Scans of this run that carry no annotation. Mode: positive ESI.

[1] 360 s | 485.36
102.069 18
184.130 43
195.063 6
279.145 6
293.116 6
302.158 100
353.237 9
385.201 16
411.267 13
424.303 8
425.247 17
455.106 7
467.333 20
468.299 8

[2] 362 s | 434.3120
113.116 5
115.142 4
185.158 7
329.093 5
350.210 8
353.269 7
376.323 100
388.410 6
389.344 31
399.284 25
402.349 8
416.336 29
417.252 18
425.938 6

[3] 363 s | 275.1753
149.027 13
153.114 21
201.013 11
215.144 14
217.128 13
218.147 7
219.092 100
229.162 19
233.139 11
239.198 6
247.148 15
257.154 95
258.051 17
275.177 62

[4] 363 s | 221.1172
99.044 17
137.060 5
149.060 5
151.073 2
151.112 1
161.096 2
163.112 2
165.055 22
175.112 4
179.107 10
193.086 5
193.122 10
203.107 7
221.117 100

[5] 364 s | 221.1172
99.071 100
109.092 3
121.161 3
123.154 4
133.113 3
149.089 12
151.067 5
161.200 10
163.096 15
165.055 85
175.146 10
179.220 18
193.120 16
203.136 89

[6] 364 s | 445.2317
123.042 41
137.057 27
139.073 34
181.084 36
195.099 41
195.138 45
197.079 25
197.115 45
239.125 27
255.120 63
255.157 79
313.199 100
371.239 69
385.256 75

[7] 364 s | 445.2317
239.156 21
253.246 15
255.152 51
295.205 21
313.268 64
327.340 14
329.111 29
371.259 60
385.302 100
387.372 15
413.286 15
427.188 67
428.251 21
429.118 22

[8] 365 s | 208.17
93.070 2
96.081 2
107.085 3
110.096 4
121.101 2
124.112 7
138.128 6
149.096 2
150.099 2
163.148 4
180.175 46
190.121 1
190.159 7
208.169 100

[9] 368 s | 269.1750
123.090 22
137.163 5
138.169 11
191.204 5
195.222 8
209.190 16
211.211 6
223.167 12
227.233 6
233.193 22
237.260 5
251.193 100
252.209 7
254.215 6

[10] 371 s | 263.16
113.043 7
141.086 23
149.050 29
175.220 4
177.091 7
187.203 6
189.112 12
201.115 5
203.187 7
205.136 10
217.156 20
221.143 4
235.110 17
245.153 100

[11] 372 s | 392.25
207.113 2
308.197 100
374.244 49
392.254 51

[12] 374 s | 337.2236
123.121 8
179.094 6
195.171 5
209.113 5
253.233 7
263.173 7
267.236 5
277.291 9
279.182 18
291.285 8
292.243 29
301.213 10
319.225 100
320.211 86

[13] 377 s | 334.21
97.095 3
113.073 3
167.084 5
170.978 3
250.107 16
251.145 27
260.172 10
274.184 3
278.126 3
280.335 3
292.319 6
293.188 3
316.239 100
317.269 7

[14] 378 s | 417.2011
119.114 13
265.228 16
277.180 12
343.279 15
357.261 24
359.369 20
361.396 12
364.307 11
370.408 13
372.252 13
381.245 19
398.419 16
399.307 100
400.273 36

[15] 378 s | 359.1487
91.054 100
92.057 48
105.033 8
225.184 6
275.163 11
276.068 11
276.168 7
277.051 12
277.151 4
302.186 16
303.189 69
304.193 57
342.215 6
344.205 5

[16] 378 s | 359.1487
91.097 28
97.128 16
127.023 33
128.052 15
145.061 18
249.078 22
250.112 34
251.116 54
252.103 100
267.100 25
268.075 49
303.212 31
342.200 66
343.203 14

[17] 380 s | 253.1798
123.123 11
140.101 13
147.189 7
175.160 7
179.114 5
189.171 6
193.142 9
195.169 15
197.070 6
207.056 16
211.156 6
217.153 17
235.200 100
236.182 4

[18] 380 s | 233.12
111.079 7
135.156 12
137.081 7
149.020 19
161.156 6
163.174 8
173.185 8
175.157 13
176.995 21
187.130 91
189.149 12
191.034 16
205.130 31
215.107 100

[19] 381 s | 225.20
126.091 1
138.091 1
149.133 1
151.112 1
155.118 26
165.070 2
165.128 1
179.143 1
180.175 1
197.096 10
207.138 2
207.174 1
208.170 1
225.196 100

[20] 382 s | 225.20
99.063 4
126.089 4
137.102 2
138.065 4
151.189 4
155.122 100
165.105 4
169.137 3
179.209 6
189.185 7
193.148 2
197.167 5
207.140 38
208.186 11

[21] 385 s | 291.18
149.049 15
163.203 8
169.115 12
179.090 12
209.205 7
221.163 20
231.130 10
233.232 15
235.047 33
245.159 13
249.278 8
255.169 13
273.178 100
274.222 9

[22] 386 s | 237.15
115.099 12
121.078 8
123.095 5
163.134 5
167.183 4
177.171 9
179.148 13
181.172 4
191.184 5
193.100 6
195.156 6
201.159 5
209.128 7
219.168 100

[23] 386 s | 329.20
98.984 100
102.091 12
123.041 4
123.117 4
149.060 6
174.992 26
176.989 13
206.089 3
213.110 6
245.088 3
252.998 4
255.120 7
311.154 5
311.203 4

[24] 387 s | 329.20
174.943 14
207.145 8
211.045 6
213.161 6
250.984 49
253.001 100
255.154 14
269.168 11
271.190 8
273.245 7
287.137 7
293.128 8
311.163 54
312.116 14

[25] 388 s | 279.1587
109.101 4
123.080 5
135.080 3
137.096 9
149.023 100
149.060 12
151.112 3
163.112 4
221.153 3
233.152 4
261.148 4
261.184 5
261.221 3
279.159 13

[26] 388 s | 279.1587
149.029 21
205.091 100
219.230 2
221.166 5
223.219 2
233.250 3
243.274 3
261.190 24

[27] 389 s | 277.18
109.101 8
137.096 4
149.060 20
155.107 8
165.055 12
193.122 4
217.086 3
217.159 4
221.117 100
231.139 3
249.146 3
259.133 5
259.168 8
259.204 3

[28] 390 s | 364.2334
140.143 100
209.151 9
224.164 2
224.187 13
225.191 3
250.203 4
251.197 5
280.060 2
280.165 12
292.202 6
304.222 2
305.210 3
308.197 7
346.249 54

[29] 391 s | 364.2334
88.103 22
140.110 20
224.163 9
250.252 4
251.318 5
280.184 7
292.214 7
304.301 7
306.227 6
308.167 13
318.147 6
319.191 5
346.228 100
347.193 11

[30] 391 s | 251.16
123.107 34
149.177 8
175.048 10
177.158 6
181.134 6
187.146 7
191.129 14
193.149 9
195.163 9
205.151 11
209.163 11
215.177 17
223.179 6
233.165 100

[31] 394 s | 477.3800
102.129 100
209.172 3
364.263 3
365.318 2
376.283 13
377.343 4
419.270 3
421.247 2
458.421 3
459.299 11
460.231 6

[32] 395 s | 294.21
164.172 2
209.188 7
210.135 12
221.127 79
234.224 2
236.172 2
238.267 4
258.166 4
275.302 4
276.245 36
277.155 100

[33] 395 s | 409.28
123.158 4
277.182 6
292.258 9
293.221 14
307.174 3
309.286 9
333.204 3
335.330 4
349.175 6
351.243 6
363.298 3
391.216 41
392.264 100
394.410 3

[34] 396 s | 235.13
97.123 5
113.066 74
119.141 4
135.101 7
151.111 8
165.116 13
167.103 52
175.136 10
179.114 19
189.219 13
191.109 4
193.194 7
207.265 7
217.163 100

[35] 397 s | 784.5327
376.281 4
392.354 3
393.310 8
398.318 7
407.252 6
408.306 12
409.361 100
638.694 3
665.569 3
738.687 3
749.666 5
754.920 16
766.734 13
767.757 15

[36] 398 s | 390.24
223.120 4
306.198 100
307.161 19
334.251 2
362.302 6
371.406 2
372.293 13
373.201 3

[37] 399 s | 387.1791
97.014 4
105.058 100
109.077 2
119.033 8
127.008 16
145.034 3
203.085 2
233.132 6
245.061 4
263.058 15
265.041 9
281.088 43
331.107 56
369.168 5

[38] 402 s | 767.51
292.253 20
308.072 3
374.220 8
376.284 21
391.300 3
392.271 100
648.558 3
749.501 6
750.549 4

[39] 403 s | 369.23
105.070 100
113.060 2
119.049 10
121.065 2
149.059 4
157.101 3
177.089 2
179.104 3
183.063 2
185.096 4
223.095 2
295.152 3
309.203 3
313.120 7

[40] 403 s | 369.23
105.090 96
179.213 10
233.141 14
247.114 11
249.113 19
253.133 10
295.172 22
309.240 36
311.222 13
313.189 100
323.203 11
333.369 12
351.284 96
352.296 10

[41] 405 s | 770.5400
377.387 18
393.325 11
394.336 55
395.401 86
398.388 9
465.299 9
711.454 12
734.665 11
735.571 21
739.967 19
741.062 9
752.396 36
753.531 100
761.989 9

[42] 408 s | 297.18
102.106 12
123.084 2
175.093 3
195.252 8
196.119 100
227.110 3
233.233 6
237.225 2
251.239 5
253.214 18
261.218 6
279.226 58
280.251 8

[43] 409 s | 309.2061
109.150 8
123.136 9
195.172 12
207.170 10
208.183 7
221.147 32
225.196 7
249.174 12
251.192 19
253.181 46
263.220 12
273.239 16
277.184 29
291.230 100

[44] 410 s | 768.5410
374.296 11
376.365 34
377.310 23
378.356 27
392.234 45
393.344 100
394.416 83
468.513 14
472.284 11
655.637 10
723.284 10
739.709 12
751.776 42
752.626 25

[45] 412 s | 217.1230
74.108 28
111.138 8
121.138 7
133.149 7
135.152 7
138.106 19
147.039 16
149.030 13
159.178 18
161.147 19
173.187 13
175.126 36
189.108 100
199.201 65

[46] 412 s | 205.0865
57.043 2
109.112 21
123.126 12
135.141 30
137.064 15
145.163 4
147.185 12
149.055 100
159.146 5
161.094 9
177.072 31
187.190 69
187.870 2

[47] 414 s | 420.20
123.038 5
283.135 23
318.232 13
336.289 9
360.427 4
369.293 4
375.386 4
376.343 5
384.727 4
385.336 14
388.317 4
401.313 11
402.395 75
403.219 100

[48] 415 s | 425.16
309.258 2
341.204 4
351.282 4
365.235 5
367.336 3
379.380 4
389.303 3
390.289 8
393.321 2
406.347 4
407.310 16
408.266 100

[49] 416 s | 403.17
267.208 8
283.116 13
329.222 10
331.303 4
343.271 9
344.346 11
345.262 6
347.324 5
357.319 10
359.354 5
367.150 7
384.321 11
385.284 100
386.329 24

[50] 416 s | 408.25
123.110 3
292.200 100
306.252 2
308.206 8
332.280 27
334.234 10
335.252 3
337.271 3
360.226 12
361.224 6
389.334 3
390.289 21
391.273 8
393.275 5

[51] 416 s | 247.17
135.081 9
137.096 6
149.060 25
149.096 6
163.112 6
173.096 8
177.091 14
189.128 5
191.107 24
201.128 18
219.138 6
229.123 7
229.159 18
247.169 100

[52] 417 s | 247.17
125.086 7
135.112 8
149.075 13
173.126 7
175.104 5
177.088 18
187.147 6
189.137 15
191.111 44
201.142 23
203.147 9
205.135 10
219.135 32
229.178 100

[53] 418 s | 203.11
109.104 10
121.130 7
133.175 20
143.111 8
145.168 9
147.159 29
155.196 3
161.120 100
162.054 2
175.195 91
176.225 2
185.146 59

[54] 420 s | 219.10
121.148 6
123.101 7
135.133 16
137.120 4
149.109 35
159.158 10
161.210 18
163.190 14
173.165 36
175.227 19
177.195 18
191.141 35
201.162 100
210.221 4

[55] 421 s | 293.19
109.124 4
123.093 10
149.094 6
209.158 40
210.202 12
219.266 5
233.159 13
235.205 12
237.122 9
239.214 12
247.173 7
251.280 6
257.147 25
275.148 100

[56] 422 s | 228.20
97.097 4
151.105 3
175.143 40
193.153 83
210.197 22
211.167 100

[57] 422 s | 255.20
113.093 5
123.088 4
137.123 2
154.082 3
167.079 2
181.029 3
191.179 6
195.149 39
199.257 2
209.191 9
219.194 11
223.086 3
227.148 6
237.218 100

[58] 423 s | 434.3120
105.069 12
137.123 5
144.164 5
148.952 7
219.994 5
227.282 8
286.902 5
309.692 6
334.057 6
350.247 7
376.259 100
380.901 7
391.292 6
434.313 44

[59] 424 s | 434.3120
209.143 5
219.016 5
290.199 5
332.296 8
350.330 10
371.188 7
376.247 100
378.174 7
388.178 14
389.109 30
399.261 8
406.230 4
416.318 45
417.177 15

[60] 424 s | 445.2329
197.176 20
255.232 33
295.243 44
311.234 23
329.221 32
361.256 19
371.201 26
376.374 22
377.395 47
385.267 27
409.242 22
427.311 100
428.247 51
429.064 52

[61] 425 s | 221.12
99.105 11
133.105 3
135.089 4
137.165 3
147.149 2
149.108 14
161.096 5
165.072 100
175.163 6
177.176 5
179.091 12
193.119 17
203.174 84

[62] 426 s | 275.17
149.033 23
153.098 37
187.216 7
191.207 9
201.160 11
215.099 20
217.135 14
219.139 100
229.189 27
231.178 9
233.161 13
239.289 7
247.236 18
257.171 89

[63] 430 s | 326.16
207.148 7
228.263 8
243.176 23
252.124 8
268.213 10
270.315 8
280.220 18
281.281 15
284.164 10
290.336 8
294.262 15
307.301 23
308.255 100
309.220 38

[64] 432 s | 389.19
105.110 100
106.117 62
107.080 13
127.093 12
128.057 8
264.123 10
265.084 19
271.178 16
282.141 25
283.202 41
330.298 12
332.220 18
333.197 74
371.303 69

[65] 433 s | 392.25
207.113 2
308.197 100
374.244 50
392.254 51

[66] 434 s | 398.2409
283.150 74
284.142 29
327.224 23
328.238 7
335.268 7
338.348 10
351.278 13
352.330 10
353.404 9
363.302 11
366.311 11
379.452 21
380.260 100
381.238 52

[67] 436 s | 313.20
91.057 10
149.061 16
191.169 9
205.052 43
238.983 13
253.190 17
255.215 10
257.176 17
267.160 19
271.162 11
277.207 17
281.154 7
295.206 100
296.248 7

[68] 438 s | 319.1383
149.106 7
197.044 5
213.197 5
221.181 5
235.219 4
249.163 14
251.128 5
259.195 4
261.182 5
273.088 100
277.194 9
283.247 5
301.214 44
302.233 4

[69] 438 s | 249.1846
127.075 16
135.081 22
149.060 15
149.096 10
151.075 12
161.096 8
165.091 7
175.112 17
179.107 8
193.122 8
203.143 7
231.138 15
231.175 12
249.185 100

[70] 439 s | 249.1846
109.150 5
127.062 36
135.060 11
149.092 11
161.144 6
175.138 14
176.179 5
179.148 9
189.212 7
191.245 6
193.168 9
203.169 11
221.209 5
231.167 100

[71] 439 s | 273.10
149.099 7
151.119 8
189.173 4
201.145 3
203.112 22
213.084 100
215.170 12
217.197 16
227.118 7
229.263 8
231.145 15
245.219 11
255.211 59
256.172 5

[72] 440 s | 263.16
113.066 13
123.121 7
141.131 27
149.092 61
177.121 10
189.140 28
201.178 5
203.223 6
205.162 6
207.171 5
217.192 26
221.173 5
235.159 37
245.188 100

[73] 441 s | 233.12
119.131 6
123.097 6
135.103 29
137.117 5
149.128 35
163.167 29
173.188 7
175.083 13
177.184 26
187.174 18
189.226 13
191.155 19
205.132 48
215.135 100

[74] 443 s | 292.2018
113.131 6
131.070 13
169.116 7
170.131 10
209.068 100
210.072 28
218.205 6
219.206 9
222.137 8
234.290 9
236.203 16
264.253 9
274.218 91
275.127 41

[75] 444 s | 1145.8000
579.126 36
693.383 71
785.555 55
803.955 64
826.545 59
848.643 30
883.751 29
899.888 36
1035.001 32
1064.634 100
1085.867 80
1109.686 35
1113.571 45
1128.789 94

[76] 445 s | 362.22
97.098 12
99.065 22
111.128 10
113.038 16
123.161 11
157.128 9
247.184 9
248.206 8
278.139 10
292.283 19
306.305 13
316.284 10
344.298 76
345.204 100

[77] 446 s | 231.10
95.093 7
121.088 13
135.083 46
147.104 10
149.164 46
161.170 24
171.184 10
173.123 18
175.103 84
185.179 8
187.228 27
189.159 63
203.094 100
213.147 47

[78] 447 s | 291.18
123.078 7
149.077 18
163.114 10
169.120 22
179.038 12
209.098 7
221.155 22
231.138 12
233.181 12
235.109 42
245.189 13
249.262 8
255.197 10
273.198 100

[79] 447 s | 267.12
98.984 100
109.101 4
111.044 3
119.049 18
121.065 13
121.101 3
123.080 3
123.117 3
129.055 3
149.060 3
155.047 15
169.086 5
211.110 5
249.185 5

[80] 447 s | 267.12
99.009 9
105.071 14
119.079 6
121.074 41
123.132 4
129.039 12
147.059 16
155.029 23
169.106 4
209.149 8
211.083 100
221.187 4
231.193 14
249.185 47

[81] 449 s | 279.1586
149.004 18
205.037 100
219.268 2
221.205 3
223.218 2
243.200 2
261.177 15

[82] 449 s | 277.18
109.101 4
135.081 2
137.096 2
149.060 13
155.107 4
165.055 7
193.122 2
203.107 1
217.158 2
221.117 54
259.133 2
259.169 4
259.206 1
277.179 100

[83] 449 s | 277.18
137.104 7
149.079 14
155.127 21
165.062 7
177.212 3
193.108 5
203.144 6
217.191 8
219.154 7
221.142 87
231.255 9
235.176 4
249.298 7
259.179 100

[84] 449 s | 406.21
123.081 5
123.117 4
140.143 4
219.138 6
220.110 10
225.091 12
277.155 7
304.166 100
305.151 6
306.181 43
308.197 9
322.177 76
322.212 83
388.256 34

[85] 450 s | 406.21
123.070 4
304.161 70
305.239 10
306.236 17
322.239 21
347.382 4
348.308 5
361.292 4
370.056 3
371.198 5
378.312 5
387.416 12
388.328 95
389.237 100

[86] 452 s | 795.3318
409.193 81
734.404 2
735.580 100
777.771 5
778.590 57
779.250 3

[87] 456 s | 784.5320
376.283 9
393.364 11
398.305 23
407.473 9
408.379 12
409.295 100
483.329 8
570.252 8
585.542 8
749.405 8
754.445 22
755.175 30
766.589 24
767.520 28

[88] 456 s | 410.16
409.021 1
409.045 1
409.068 1
409.162 100
409.227 1
409.281 1
409.315 2
409.372 1
410.166 29
410.220 37
410.327 1

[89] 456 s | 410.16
309.289 16
335.130 7
336.301 16
350.318 14
351.342 7
352.320 9
365.336 9
374.333 10
376.319 10
377.285 7
391.406 34
392.284 100
393.216 77
401.712 7

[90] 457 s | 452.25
99.135 32
111.062 20
112.998 50
123.137 17
381.292 32
392.333 21
394.328 23
406.338 16
417.343 17
418.346 17
433.390 23
434.318 100
435.285 84
443.447 21

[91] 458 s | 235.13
97.118 5
113.068 10
135.152 5
149.115 3
151.075 5
165.092 10
167.090 100
175.115 4
179.160 10
189.131 5
191.077 5
193.124 4
207.195 4
217.161 39

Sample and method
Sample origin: Homo sapiens
Acquired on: LTQ Orbitrap Velos
This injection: method: lipidomics, positive mode, HSS T3 column, LTQ Orbitrap Velos; extract: MPLEx chloroform phase (lipids); material: primary human microvascular endothelial cells; treatment: icMERS-CoV infection; time: 48 h
Dataset: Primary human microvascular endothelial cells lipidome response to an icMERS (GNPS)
